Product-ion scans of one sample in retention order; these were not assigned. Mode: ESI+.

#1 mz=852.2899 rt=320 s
{"mz_values": [131.050, 137.060, 149.060, 151.039, 165.055, 167.070, 177.055, 181.050, 181.085, 191.070, 195.066, 203.071, 205.087, 209.081, 210.058, 219.103, 233.082, 235.096, 254.048, 256.064, 263.092, 327.121, 337.108, 355.117, 357.132, 369.135, 387.144, 547.199], "intensity_values": [3, 11, 4, 48, 2, 8, 7, 10, 4, 100, 4, 2, 2, 42, 7, 3, 4, 4, 9, 56, 18, 5, 3, 12, 2, 4, 34, 3]}

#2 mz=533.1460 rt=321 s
{"mz_values": [149.060, 177.055, 181.086, 209.081, 232.071, 233.078, 411.142, 533.146], "intensity_values": [3, 3, 3, 13, 100, 6, 5, 28]}

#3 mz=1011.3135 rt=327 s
{"mz_values": [149.060, 153.091, 163.039, 177.055, 179.070, 181.087, 191.070, 205.050, 207.065, 209.081, 295.059, 313.071, 336.258, 336.293, 337.074, 379.079, 385.127, 447.106, 459.128, 601.131, 619.140, 637.155, 745.802, 783.213, 785.231, 817.228], "intensity_values": [7, 5, 7, 11, 8, 7, 7, 26, 21, 22, 17, 100, 10, 9, 9, 7, 24, 10, 13, 8, 24, 68, 8, 8, 6, 10]}

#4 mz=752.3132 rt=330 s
{"mz_values": [163.039, 167.070, 197.120, 223.095, 249.112, 325.143, 335.112, 353.137, 371.149, 447.165, 475.161, 523.335, 624.691, 655.799], "intensity_values": [5, 25, 5, 5, 100, 6, 57, 6, 7, 17, 8, 6, 5, 5]}

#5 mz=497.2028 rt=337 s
{"mz_values": [62.001, 64.062, 71.035, 88.926, 156.061, 184.073, 185.077, 208.912, 221.196, 231.139, 249.148, 302.321, 444.121], "intensity_values": [5, 4, 6, 5, 5, 34, 18, 6, 6, 27, 100, 6, 6]}

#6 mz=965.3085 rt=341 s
{"mz_values": [167.070, 177.055, 193.086, 207.064, 211.096, 313.071, 336.278, 459.129, 536.319, 539.815, 745.825], "intensity_values": [100, 41, 6, 5, 23, 53, 13, 10, 5, 5, 5]}

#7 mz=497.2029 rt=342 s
{"mz_values": [57.975, 107.086, 135.081, 163.075, 175.075, 177.980, 184.073, 185.077, 185.132, 189.092, 203.143, 213.127, 231.138, 249.148, 329.184, 336.282, 362.309, 411.134], "intensity_values": [3, 6, 4, 8, 15, 4, 36, 8, 8, 7, 10, 11, 100, 81, 4, 10, 5, 5]}

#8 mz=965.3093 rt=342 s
{"mz_values": [78.896, 106.983, 167.070, 177.055, 211.096, 313.070, 395.235, 429.943, 459.128, 534.753, 587.578, 607.953, 610.324, 850.073], "intensity_values": [4, 5, 100, 44, 23, 41, 5, 4, 6, 5, 5, 5, 4, 6]}

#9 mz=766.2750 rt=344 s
{"mz_values": [93.034, 121.065, 125.060, 149.060, 153.091, 167.071, 177.055, 181.049, 181.086, 191.070, 197.081, 209.081, 219.102, 233.081, 263.091, 267.101, 301.073, 357.134, 385.128, 417.154, 491.291], "intensity_values": [5, 3, 3, 13, 8, 9, 20, 13, 17, 33, 7, 100, 3, 4, 9, 2, 4, 3, 5, 10, 2]}

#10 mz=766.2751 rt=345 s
{"mz_values": [75.045, 83.061, 93.034, 121.065, 125.060, 130.060, 149.060, 153.091, 167.070, 177.054, 181.049, 181.086, 191.070, 197.081, 209.081, 225.075, 233.083, 235.095, 263.092, 297.113, 301.074, 357.133, 385.128, 399.142, 417.154, 527.074, 621.194], "intensity_values": [2, 2, 3, 3, 3, 2, 13, 6, 10, 20, 12, 21, 36, 5, 100, 3, 3, 2, 11, 3, 5, 5, 4, 3, 9, 2, 2]}

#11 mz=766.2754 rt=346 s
{"mz_values": [142.190, 149.060, 153.091, 167.070, 177.055, 181.050, 181.086, 189.778, 191.070, 209.081, 236.831, 263.091, 284.016, 325.107, 385.131, 758.517], "intensity_values": [5, 17, 9, 6, 19, 11, 17, 5, 29, 100, 5, 11, 5, 6, 6, 6]}

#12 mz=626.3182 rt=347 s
{"mz_values": [53.028, 53.042, 149.082, 181.086, 186.802, 278.988, 336.278, 336.315, 378.726], "intensity_values": [6, 7, 8, 100, 8, 8, 16, 14, 8]}

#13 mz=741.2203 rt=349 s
{"mz_values": [51.922, 101.928, 113.010, 151.038, 191.070, 207.066, 232.071, 237.266, 249.116, 310.734, 336.276, 336.316, 410.134, 589.204, 619.212, 741.216], "intensity_values": [3, 5, 3, 7, 11, 10, 78, 4, 4, 4, 7, 11, 100, 12, 8, 39]}

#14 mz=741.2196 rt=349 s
{"mz_values": [73.927, 86.070, 118.984, 151.039, 181.050, 185.947, 191.070, 209.081, 232.070, 263.092, 281.072, 345.315, 387.144, 409.124, 410.133, 411.141, 551.198, 589.202, 619.216, 741.218], "intensity_values": [3, 3, 3, 8, 4, 3, 20, 3, 78, 4, 3, 3, 5, 4, 100, 7, 3, 13, 5, 51]}

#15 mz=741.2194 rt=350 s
{"mz_values": [97.047, 151.039, 191.070, 232.071, 388.095, 410.133, 411.143, 619.209, 741.218], "intensity_values": [3, 9, 13, 82, 4, 100, 6, 5, 43]}

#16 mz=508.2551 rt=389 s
{"mz_values": [51.074, 81.057, 100.854, 159.878, 161.060, 163.076, 167.070, 179.070, 181.086, 193.086, 323.128, 336.390, 355.153, 387.179, 405.188, 459.184, 470.379, 474.257, 493.193], "intensity_values": [6, 5, 6, 6, 8, 29, 100, 8, 12, 33, 7, 14, 21, 12, 14, 7, 7, 6, 7]}

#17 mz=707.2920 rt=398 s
{"mz_values": [82.867, 115.899, 267.833, 271.060, 283.060, 291.948, 313.071, 336.363, 336.408, 337.070, 379.084, 397.092, 415.102, 428.763, 433.113, 487.162, 579.173, 633.213], "intensity_values": [5, 4, 4, 6, 7, 5, 34, 10, 6, 6, 7, 15, 28, 5, 100, 15, 24, 6]}

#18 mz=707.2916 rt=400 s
{"mz_values": [55.055, 57.899, 74.934, 96.875, 164.993, 178.859, 271.062, 295.061, 313.070, 336.266, 336.301, 337.072, 367.080, 397.092, 415.101, 433.112, 469.148, 487.160, 579.172, 633.222, 633.487], "intensity_values": [5, 3, 3, 4, 4, 4, 4, 6, 26, 7, 5, 6, 4, 12, 29, 100, 5, 23, 35, 6, 4]}

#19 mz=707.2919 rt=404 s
{"mz_values": [74.926, 124.117, 213.786, 274.991, 313.070, 336.285, 336.323, 397.092, 415.102, 433.113, 469.862, 487.160, 549.297, 579.177, 600.431], "intensity_values": [7, 6, 9, 7, 27, 9, 18, 12, 27, 100, 9, 16, 9, 31, 7]}

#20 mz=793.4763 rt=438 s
{"mz_values": [67.982, 95.938, 318.207, 336.344, 336.379, 374.232, 392.242, 564.274, 652.456, 670.468, 745.793, 750.439, 793.477], "intensity_values": [4, 5, 10, 8, 9, 21, 13, 5, 100, 9, 9, 11, 27]}

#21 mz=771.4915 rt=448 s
{"mz_values": [195.002, 288.048, 318.206, 327.036, 374.231, 392.243, 549.210, 629.588, 630.473, 648.483, 649.385, 728.445, 771.493], "intensity_values": [4, 6, 10, 4, 18, 9, 4, 4, 100, 14, 4, 12, 26]}

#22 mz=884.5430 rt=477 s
{"mz_values": [473.194, 474.204, 500.218, 502.236, 506.231, 517.224, 530.230, 533.217, 534.225, 545.218, 546.221, 547.234, 548.237, 562.258, 573.211, 574.221, 579.259, 580.262, 592.264, 593.275, 594.278, 605.239, 606.246, 607.253, 608.258, 852.513, 856.543, 884.543], "intensity_values": [3, 3, 1, 1, 3, 3, 2, 16, 8, 34, 3, 18, 9, 7, 2, 4, 1, 1, 1, 2, 2, 32, 28, 15, 12, 6, 2, 100]}

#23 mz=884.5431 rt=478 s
{"mz_values": [473.200, 474.206, 505.224, 506.230, 517.224, 530.233, 533.217, 534.223, 545.218, 546.222, 547.233, 548.238, 562.257, 573.214, 574.221, 579.259, 580.265, 590.247, 592.266, 593.269, 594.280, 605.239, 606.246, 607.253, 608.258, 852.516, 856.542, 884.543], "intensity_values": [3, 3, 1, 3, 3, 3, 17, 8, 34, 4, 15, 7, 7, 2, 4, 1, 1, 1, 1, 2, 2, 34, 29, 13, 8, 8, 2, 100]}

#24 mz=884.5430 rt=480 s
{"mz_values": [473.197, 474.204, 502.239, 506.233, 517.223, 530.230, 533.217, 534.224, 545.218, 546.222, 547.234, 548.237, 562.256, 573.215, 574.220, 577.246, 579.255, 580.263, 590.252, 593.271, 594.281, 605.239, 606.246, 607.253, 608.258, 852.519, 856.551, 884.543], "intensity_values": [2, 3, 1, 3, 3, 2, 17, 8, 33, 3, 18, 7, 6, 1, 4, 1, 2, 1, 1, 2, 3, 35, 30, 13, 10, 7, 3, 100]}

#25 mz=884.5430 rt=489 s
{"mz_values": [473.197, 474.204, 505.223, 506.232, 517.222, 530.231, 533.217, 534.223, 545.218, 546.224, 547.234, 548.237, 562.257, 573.222, 574.219, 577.246, 579.260, 580.263, 593.274, 594.278, 605.239, 606.246, 607.254, 608.258, 852.517, 856.545, 884.543], "intensity_values": [3, 3, 1, 3, 4, 3, 18, 9, 35, 3, 16, 6, 7, 2, 4, 1, 1, 1, 2, 3, 35, 28, 11, 8, 8, 2, 100]}

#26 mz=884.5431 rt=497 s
{"mz_values": [473.194, 474.204, 506.232, 517.222, 529.221, 530.227, 533.217, 534.222, 545.218, 546.225, 547.233, 548.236, 562.257, 573.213, 574.220, 579.259, 580.268, 592.270, 593.276, 594.278, 605.239, 606.246, 607.253, 608.257, 824.542, 852.520, 856.548, 884.543], "intensity_values": [3, 3, 2, 2, 1, 3, 16, 7, 33, 3, 16, 7, 7, 2, 4, 1, 1, 1, 3, 3, 35, 28, 11, 8, 1, 8, 2, 100]}

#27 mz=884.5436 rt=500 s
{"mz_values": [473.197, 474.204, 506.229, 517.223, 530.229, 533.216, 534.225, 545.218, 546.226, 547.233, 548.235, 562.256, 573.209, 574.221, 577.241, 579.262, 580.265, 592.268, 593.275, 594.280, 605.239, 606.246, 606.347, 607.253, 608.259, 852.518, 856.545, 884.544], "intensity_values": [2, 3, 3, 3, 2, 16, 9, 33, 3, 13, 6, 7, 2, 3, 1, 2, 1, 1, 3, 3, 32, 26, 1, 11, 10, 6, 2, 100]}

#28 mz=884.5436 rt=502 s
{"mz_values": [473.195, 474.205, 500.219, 506.231, 517.221, 530.231, 533.217, 534.224, 545.218, 546.223, 547.234, 548.236, 562.257, 573.216, 574.219, 579.262, 580.267, 590.249, 592.271, 593.277, 594.276, 605.239, 606.246, 607.254, 608.258, 852.517, 856.560, 884.544], "intensity_values": [2, 3, 1, 2, 3, 3, 16, 8, 29, 2, 14, 5, 6, 2, 4, 1, 1, 1, 1, 2, 3, 30, 27, 9, 7, 7, 1, 100]}

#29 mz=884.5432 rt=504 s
{"mz_values": [473.197, 474.204, 500.223, 506.231, 517.223, 530.231, 533.217, 534.223, 545.218, 546.223, 547.233, 548.237, 562.257, 573.213, 574.219, 579.263, 590.254, 592.262, 593.280, 594.279, 605.239, 606.247, 607.254, 608.257, 824.528, 852.518, 856.546, 884.544], "intensity_values": [3, 3, 1, 2, 3, 2, 16, 8, 33, 3, 15, 5, 7, 1, 4, 1, 1, 1, 2, 2, 33, 25, 11, 8, 1, 7, 2, 100]}

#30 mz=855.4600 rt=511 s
{"mz_values": [81.070, 161.012, 173.894, 182.997, 201.007, 240.968, 264.969, 282.979, 283.012, 300.991, 305.996, 313.273, 317.178, 331.215, 335.190, 335.257, 341.021, 359.033, 373.205, 577.235, 595.246, 599.219, 617.233, 618.259, 747.104, 780.949, 855.459], "intensity_values": [2, 2, 2, 2, 3, 2, 8, 33, 2, 22, 3, 16, 10, 2, 4, 13, 5, 4, 3, 82, 20, 76, 10, 5, 2, 2, 100]}

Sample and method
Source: Piper nigrum
MS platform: Orbitrap Fusion
Setting: botanical garden, adult live plants
Material: leaf
Study: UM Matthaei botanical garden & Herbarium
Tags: Plant peptides
Repository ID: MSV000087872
